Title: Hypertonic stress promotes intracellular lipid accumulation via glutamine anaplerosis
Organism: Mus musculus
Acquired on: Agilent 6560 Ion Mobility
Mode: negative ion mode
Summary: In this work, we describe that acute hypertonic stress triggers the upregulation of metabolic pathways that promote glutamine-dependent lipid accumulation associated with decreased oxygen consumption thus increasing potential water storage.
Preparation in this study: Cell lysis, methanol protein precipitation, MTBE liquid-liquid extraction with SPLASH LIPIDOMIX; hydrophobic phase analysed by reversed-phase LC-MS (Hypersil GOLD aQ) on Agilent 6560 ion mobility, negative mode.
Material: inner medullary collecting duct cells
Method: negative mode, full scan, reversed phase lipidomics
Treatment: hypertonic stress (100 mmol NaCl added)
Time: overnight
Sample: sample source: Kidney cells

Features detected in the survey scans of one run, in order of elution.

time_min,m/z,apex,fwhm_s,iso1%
16.61,1077.069,1.0e4,390,-
16.61,1013.778,9.8e3,4,-
16.63,244.986,1.8e4,87,-
16.63,966.786,1.5e4,12,-
16.63,369.033,1.2e4,23,-
16.63,1394.915,9.5e3,15,-
16.65,723.041,1.4e4,447,-
16.65,315.002,1.2e4,14,-
16.65,787.788,9.5e3,6,-
16.65,1141.076,8.3e3,17,-
16.65,1123.070,7.9e3,13,-
16.65,1205.079,7.8e3,10,-
16.66,264.992,1.5e4,31,-
16.66,631.027,1.3e4,68,-
16.66,267.005,1.2e4,33,-
16.66,1047.065,1.0e4,386,-
16.66,232.986,9.7e3,4,-
16.66,1103.071,9.3e3,386,-
16.66,1171.078,8.8e3,52,-
16.66,329.160,8.1e3,7,-
16.68,555.024,1.4e4,443,-
16.68,1016.804,9.8e3,13,-
16.68,401.038,9.7e3,8,-
16.68,1119.073,9.3e3,374,-
16.68,1175.074,8.6e3,36,-
16.68,1219.081,8.4e3,7,-
16.68,1201.081,8.3e3,16,-
16.68,903.865,8.2e3,5,-
16.70,431.005,1.6e4,150,-
16.70,242.988,1.5e4,11,-
16.70,731.041,1.4e4,453,-
16.70,266.999,1.1e4,12,-
16.70,311.004,1.0e4,39,-
16.70,215.092,8.6e3,5,-
16.71,1008.799,2.6e4,11,76
16.71,305.006,1.4e4,21,-
16.71,829.051,1.3e4,455,-
16.71,185.028,1.0e4,53,-
16.73,469.020,1.8e4,447,-
16.73,525.025,1.5e4,92,-
16.73,443.016,1.4e4,41,-
16.73,837.051,1.3e4,454,-
16.73,803.806,1.2e4,15,-
16.73,1161.072,8.5e3,44,-
16.75,547.025,2.0e4,446,-
16.75,619.639,1.5e4,27,-
16.75,1044.935,1.4e4,152,-
16.75,271.006,1.0e4,14,-
16.75,929.889,1.0e4,11,-
16.75,1177.074,9.0e3,26,-
16.76,559.027,1.5e4,438,-
16.76,1344.910,1.5e4,41,-
16.76,1155.076,8.6e3,20,-
16.76,1205.080,7.8e3,8,-
16.76,1179.073,7.7e3,13,-
16.78,276.996,1.6e4,74,-
16.78,361.009,1.5e4,215,-
16.78,219.004,1.2e4,56,-
16.80,531.015,1.6e4,126,-
16.80,254.988,1.5e4,66,-
16.80,898.690,1.0e4,14,-
16.80,166.994,8.4e3,20,-
16.80,992.803,8.0e3,6,-
16.80,1143.072,8.0e3,30,-
16.81,357.005,2.0e4,442,-
16.81,541.025,1.5e4,440,-
16.81,1343.901,1.2e4,11,-
16.81,951.060,1.1e4,441,-
16.81,1083.071,9.4e3,26,-
16.81,202.995,8.8e3,10,-
16.83,707.040,1.5e4,447,-
16.83,343.005,1.5e4,398,-
16.83,304.998,1.4e4,6,-
16.83,1369.917,1.2e4,16,91
16.83,1157.077,8.6e3,29,-
16.85,823.049,1.4e4,447,-
16.85,305.020,1.1e4,6,-
16.85,271.004,1.1e4,28,-
16.85,233.004,9.8e3,33,-
16.85,329.160,8.7e3,7,-
16.85,1173.079,8.6e3,56,-
16.85,1189.080,8.4e3,50,-
16.86,369.004,1.8e4,38,-
16.86,617.031,1.4e4,447,-
16.86,263.003,1.3e4,167,-
16.86,1395.929,1.2e4,29,109
16.86,218.988,1.2e4,56,-
16.86,845.828,1.1e4,10,-
16.86,1165.074,8.0e3,18,-
16.88,254.994,1.5e4,17,-
16.88,775.045,1.4e4,450,-
16.88,1187.079,9.0e3,47,-
16.88,859.843,7.8e3,11,-
16.90,545.021,1.5e4,132,-
16.90,479.021,1.5e4,130,-
16.90,705.040,1.5e4,449,-
16.90,220.985,1.0e4,68,-
16.90,401.040,1.0e4,7,-
16.90,178.994,8.5e3,15,-
16.91,577.028,1.5e4,448,-
16.91,633.653,1.2e4,23,-
16.91,1023.808,9.2e3,7,-
16.91,199.000,8.3e3,19,-
16.93,755.044,1.5e4,450,-
16.93,303.004,1.4e4,126,-
16.93,621.034,1.4e4,190,-
16.93,947.060,1.2e4,443,-
16.93,265.009,1.1e4,12,-
16.93,997.794,1.0e4,8,-
16.93,1039.804,8.3e3,4,-
16.95,421.013,1.8e4,449,-
16.95,529.025,1.7e4,449,-
16.95,276.997,1.6e4,55,-
16.95,273.009,1.3e4,39,-
16.95,222.999,1.1e4,76,-
16.95,311.004,1.0e4,22,-
16.96,261.001,1.2e4,20,-
16.98,655.036,1.5e4,451,-
16.98,663.034,1.4e4,450,-
16.98,241.007,1.4e4,47,-
16.98,240.992,1.0e4,7,-
16.98,111.045,7.9e3,9,-
16.98,1179.076,7.7e3,7,-
17.00,1447.962,2.6e4,18,88
17.00,331.001,2.0e4,443,-
17.00,327.003,1.3e4,81,-
17.00,1473.979,1.1e4,13,93
17.00,630.965,9.8e3,9,-
17.01,299.001,1.7e4,131,-
17.01,375.006,1.6e4,446,-
17.01,679.037,1.5e4,448,-
17.01,180.991,1.5e4,428,-
17.01,917.889,1.4e4,16,64
17.01,393.010,1.4e4,123,-
17.01,897.056,1.3e4,450,-
17.01,266.988,1.2e4,17,-
17.01,992.804,1.2e4,9,-
17.01,989.063,1.1e4,439,-
17.01,1011.065,1.1e4,392,-
17.03,519.023,1.8e4,447,-
17.03,294.998,1.6e4,86,-
17.03,283.004,1.4e4,61,-
17.03,1294.917,1.3e4,140,-
17.03,961.061,1.1e4,444,-
17.03,211.000,1.0e4,54,-
17.05,415.015,1.8e4,447,-
17.05,847.052,1.3e4,382,-
17.05,967.061,1.1e4,439,-
17.05,212.997,1.1e4,57,-
17.05,1067.070,9.8e3,388,-
17.05,1163.075,8.5e3,86,-
17.06,280.995,2.0e4,152,-
17.06,445.012,1.7e4,112,-
17.06,563.026,1.6e4,448,-
17.06,251.003,1.1e4,16,-
17.06,283.017,1.0e4,7,-
17.06,1191.078,8.3e3,23,-
17.06,1185.079,7.8e3,17,-
17.06,170.988,7.8e3,9,-
17.08,244.986,1.8e4,22,-
17.08,794.951,1.7e4,109,-
17.08,282.999,1.3e4,7,-
17.08,292.998,1.3e4,109,-
17.08,215.092,8.7e3,10,-
17.10,942.713,1.9e4,23,60
17.10,733.042,1.5e4,442,-
17.10,231.004,1.5e4,112,-
17.10,228.991,1.1e4,109,-
17.10,255.004,1.1e4,33,-
17.11,269.001,1.9e4,447,-
17.11,1149.073,8.3e3,28,-
17.11,994.819,7.7e3,6,-
17.13,639.035,1.5e4,451,-
17.13,647.034,1.4e4,447,-
17.13,855.052,1.2e4,467,-
17.13,369.034,1.1e4,7,-
17.15,453.015,1.6e4,445,-
17.15,581.020,1.4e4,139,-
17.15,873.053,1.2e4,397,-
17.15,899.057,1.2e4,452,-
17.15,251.010,9.2e3,14,-
17.15,205.006,8.9e3,10,-
17.15,207.005,8.8e3,10,-
17.15,1141.077,8.3e3,21,-
17.15,790.551,8.2e3,7,-
17.16,887.721,2.0e4,21,-
17.16,968.802,1.9e4,12,58
17.16,380.999,1.8e4,74,-
17.16,369.004,1.8e4,80,-
17.16,549.024,1.5e4,445,-
17.16,725.041,1.5e4,446,-
17.16,657.036,1.4e4,452,-
17.16,753.045,1.4e4,450,-
17.16,797.048,1.3e4,448,-
17.16,214.996,1.1e4,93,-
17.16,1151.074,8.0e3,26,-
17.18,569.027,1.6e4,446,-
17.18,839.051,1.3e4,453,-
17.18,166.994,8.0e3,7,-
17.20,1010.815,2.5e4,8,68
